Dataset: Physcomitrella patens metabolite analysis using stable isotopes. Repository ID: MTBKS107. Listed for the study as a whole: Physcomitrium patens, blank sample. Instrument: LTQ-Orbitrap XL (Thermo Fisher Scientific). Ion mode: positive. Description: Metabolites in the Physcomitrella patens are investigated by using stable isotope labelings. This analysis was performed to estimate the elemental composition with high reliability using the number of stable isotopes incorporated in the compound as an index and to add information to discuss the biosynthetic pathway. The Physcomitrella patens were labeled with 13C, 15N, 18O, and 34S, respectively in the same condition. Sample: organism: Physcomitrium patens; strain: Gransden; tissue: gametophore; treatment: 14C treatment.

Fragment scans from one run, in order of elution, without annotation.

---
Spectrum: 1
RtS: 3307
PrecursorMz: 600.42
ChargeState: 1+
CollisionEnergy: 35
m_z: [508.38, 582.41, 507.39, 581.41, 221.12, 564.32, 365.28, 378.31, 222.21, 442.32, 563.38, 494.34, 441.28, 364.26, 209.18, 391.31, 207.23, 377.23, 233.05, 392.42]
abundance: [999, 788, 604, 349, 214, 100, 76, 75, 73, 64, 63, 60, 60, 58, 54, 51, 50, 46, 43, 42]

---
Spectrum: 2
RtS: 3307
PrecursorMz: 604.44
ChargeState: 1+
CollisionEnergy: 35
m_z: [586.52, 511.35, 512.51, 585.40, 510.45, 509.60, 568.55, 222.18, 223.16, 224.32, 567.48, 394.36, 221.12, 393.30, 367.40, 381.30, 445.36, 209.32, 443.31, 395.44, 301.25, 378.19, 366.28, 523.29, 444.34, 493.34, 236.15, 421.37]
abundance: [999, 957, 696, 593, 542, 204, 169, 161, 133, 90, 90, 82, 68, 65, 64, 57, 57, 55, 53, 52, 52, 52, 50, 50, 49, 49, 48, 48]

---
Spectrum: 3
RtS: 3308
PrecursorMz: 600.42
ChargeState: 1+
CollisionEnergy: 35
m_z: [509.39, 510.41, 508.46, 583.39, 584.45, 585.43, 582.38, 511.36, 222.11, 221.17, 223.11, 507.41, 442.41, 210.13, 565.49, 392.42, 521.12, 443.32, 444.33, 366.38, 288.28, 235.28, 237.21, 365.30, 566.69, 209.35, 300.48, 546.40]
abundance: [999, 811, 598, 465, 378, 320, 287, 263, 160, 156, 142, 121, 85, 85, 85, 82, 77, 74, 72, 72, 60, 60, 59, 59, 59, 56, 55, 54]

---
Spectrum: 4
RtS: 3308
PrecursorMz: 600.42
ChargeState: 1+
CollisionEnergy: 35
m_z: [583.46, 509.39, 508.33, 582.41, 507.52, 221.25, 222.20, 565.41, 564.52, 442.41, 378.35, 209.17, 360.31, 366.30, 391.36, 379.36, 392.32, 365.34, 233.26, 393.33, 282.17, 443.34, 419.42, 377.33, 224.20, 234.27, 300.29, 287.21]
abundance: [999, 942, 789, 539, 203, 190, 160, 136, 101, 83, 82, 71, 70, 65, 64, 59, 55, 54, 52, 51, 51, 50, 48, 44, 43, 41, 41, 41]

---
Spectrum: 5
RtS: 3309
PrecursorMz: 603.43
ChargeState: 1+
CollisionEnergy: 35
m_z: [510.40, 585.40, 511.34, 584.42, 509.37, 567.45, 222.25, 508.56, 223.17, 221.16, 566.38, 224.23, 444.30, 394.33, 380.29, 445.30, 379.33, 443.33, 393.43, 366.30, 367.27, 209.17, 210.21, 234.23, 283.26, 225.22, 392.43, 375.40]
abundance: [999, 785, 726, 629, 425, 136, 135, 111, 110, 95, 89, 80, 66, 65, 61, 61, 59, 57, 55, 54, 53, 50, 50, 46, 44, 42, 41, 41]

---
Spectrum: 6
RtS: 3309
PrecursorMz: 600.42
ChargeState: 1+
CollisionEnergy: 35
m_z: [508.36, 582.40, 507.34, 221.07, 581.43, 564.38, 222.17, 442.46, 378.29, 281.32, 392.40, 377.17, 365.34]
abundance: [999, 519, 347, 125, 110, 99, 77, 62, 47, 47, 42, 42, 41]

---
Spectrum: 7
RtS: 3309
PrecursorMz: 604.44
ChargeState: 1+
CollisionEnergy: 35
m_z: [511.37, 586.41, 585.45, 510.40, 512.44, 509.41, 568.41, 223.25, 222.21, 567.35, 368.40, 380.37, 395.30, 445.30, 444.43, 381.31, 367.31, 209.08, 221.13, 224.24, 211.20, 237.27, 210.17, 382.27, 376.36, 394.32, 393.31, 303.34]
abundance: [999, 850, 700, 609, 549, 172, 158, 141, 119, 102, 79, 79, 70, 68, 66, 64, 63, 60, 59, 58, 57, 48, 48, 47, 46, 46, 45, 45]

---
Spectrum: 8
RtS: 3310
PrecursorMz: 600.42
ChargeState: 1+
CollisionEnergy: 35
m_z: [509.44, 510.38, 508.45, 583.52, 582.49, 584.41, 585.50, 511.47, 221.13, 222.16, 366.32, 223.24, 521.16, 209.24, 379.31, 367.32, 565.48, 443.33, 210.16, 394.41, 507.29, 566.42, 377.30, 378.31, 418.41, 402.26, 365.30, 393.29]
abundance: [999, 711, 561, 469, 418, 360, 336, 285, 214, 210, 106, 100, 92, 90, 87, 81, 81, 79, 74, 72, 71, 68, 68, 67, 65, 64, 63, 63]

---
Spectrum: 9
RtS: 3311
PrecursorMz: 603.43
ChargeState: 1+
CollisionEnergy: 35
m_z: [510.38, 585.43, 511.34, 584.41, 509.42, 508.67, 567.48, 222.15, 223.14, 221.03, 367.27, 566.39, 444.36, 366.46, 380.40, 290.34, 235.25, 209.30, 445.48, 381.43, 492.43, 493.49, 418.32, 249.25, 443.24, 393.32, 234.25, 394.39]
abundance: [999, 941, 791, 520, 414, 154, 150, 147, 105, 85, 78, 76, 74, 71, 65, 61, 58, 57, 56, 56, 55, 53, 52, 51, 51, 50, 49, 49]

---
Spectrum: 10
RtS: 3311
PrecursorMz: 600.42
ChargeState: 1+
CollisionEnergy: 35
m_z: [509.36, 583.42, 508.38, 582.40, 507.56, 221.09, 565.38, 222.21, 564.43, 442.38, 392.37, 378.31, 223.21, 379.33, 365.35, 377.34, 443.39, 209.27, 366.33, 233.26, 545.44, 300.31, 287.33, 494.36, 210.13, 490.49, 402.43, 207.27]
abundance: [999, 906, 809, 585, 275, 209, 200, 148, 112, 101, 88, 79, 63, 61, 59, 56, 53, 52, 51, 51, 50, 48, 46, 45, 44, 42, 41, 41]

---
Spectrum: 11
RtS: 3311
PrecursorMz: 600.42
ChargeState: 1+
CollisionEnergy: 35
m_z: [508.35, 582.41, 507.39, 581.43, 221.11, 564.43, 392.37, 222.24, 365.33, 377.32, 563.51, 378.38, 391.25, 233.29, 441.18, 490.30, 442.27, 209.30, 203.07]
abundance: [999, 672, 547, 325, 190, 108, 64, 63, 57, 56, 56, 52, 50, 50, 49, 48, 48, 47, 40]

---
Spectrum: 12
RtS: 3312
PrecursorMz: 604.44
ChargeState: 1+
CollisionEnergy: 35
m_z: [511.40, 586.39, 585.43, 512.38, 510.40, 568.41, 509.59, 222.17, 223.23, 567.37, 380.34, 224.19, 381.27, 445.40, 367.42, 379.41, 393.30, 395.37, 444.36, 221.21, 394.36, 508.81, 366.34, 210.26, 368.36, 238.22, 209.22, 236.24]
abundance: [999, 927, 787, 624, 567, 194, 168, 131, 131, 118, 82, 80, 75, 69, 67, 63, 63, 62, 62, 62, 62, 62, 60, 58, 53, 50, 49, 47]
